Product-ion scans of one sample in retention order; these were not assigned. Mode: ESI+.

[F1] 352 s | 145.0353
strong (>30%): 122.0193
medium (5-30%): 78.9975 97.0079 121.9662 145.0351
weak (<5%): 60.9872 62.9297 104.0089

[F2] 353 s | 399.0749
strong (>30%): 105.0337 149.0596 197.0121 399.0743
medium (5-30%): 56.9655 84.9601 179.0013 215.0224 220.0280 267.0539 371.0793
weak (<5%): 95.0496 160.9895 202.0172

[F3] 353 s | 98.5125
strong (>30%): 56.9655

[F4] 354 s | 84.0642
strong (>30%): 56.0502 69.9375

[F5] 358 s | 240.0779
strong (>30%): 105.0337
medium (5-30%): 56.9655 95.0494 163.0275 179.0013 197.0120 208.0565 215.0223
weak (<5%): 53.0393 106.0370 220.0272

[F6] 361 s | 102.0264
strong (>30%): 56.9655 79.0184
medium (5-30%): 70.0131 88.0236

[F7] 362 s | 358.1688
strong (>30%): 317.1413 326.1471 335.1523
medium (5-30%): 56.9656 263.1317 281.1419 337.6553 346.6608 353.1628 358.1683
weak (<5%): 291.1263 338.1560

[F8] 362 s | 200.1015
strong (>30%): 55.9351 57.0706 128.9507 135.9455 146.9611 158.9607 176.9811 177.0852
medium (5-30%): 56.9655 72.9379 156.0801 165.0850 169.9771 186.0907

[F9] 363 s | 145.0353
strong (>30%): 122.0193
medium (5-30%): 62.9297 78.9976 97.0080 121.9662 145.0352
weak (<5%): 104.0087

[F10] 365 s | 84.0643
strong (>30%): 56.0502
medium (5-30%): 69.0580 75.9564

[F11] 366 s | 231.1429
strong (>30%): 84.9601 166.9502 175.9554 184.9609 231.1424
medium (5-30%): 56.9655 57.0706 98.9757 102.9704 116.9859 134.9961 152.9523 161.9577 198.9715

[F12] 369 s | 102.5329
strong (>30%): 56.9655 79.0184
medium (5-30%): 70.0132 88.0235

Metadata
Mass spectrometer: Q Exactive Plus
Preparation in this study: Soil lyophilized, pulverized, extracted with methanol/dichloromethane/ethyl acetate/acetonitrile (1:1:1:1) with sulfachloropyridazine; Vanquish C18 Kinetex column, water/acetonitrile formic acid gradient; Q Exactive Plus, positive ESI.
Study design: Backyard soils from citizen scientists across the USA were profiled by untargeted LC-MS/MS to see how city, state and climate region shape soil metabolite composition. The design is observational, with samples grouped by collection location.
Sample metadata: state: MO; setting: city: Blue Springs; method: C18 reverse phase, positive mode, Q Exactive Plus; extract: methanol/dichloromethane/ethyl acetate/acetonitrile 1:1:1:1; material: backyard soil
Study: Universtiy of Oklahoma USA soils 2019
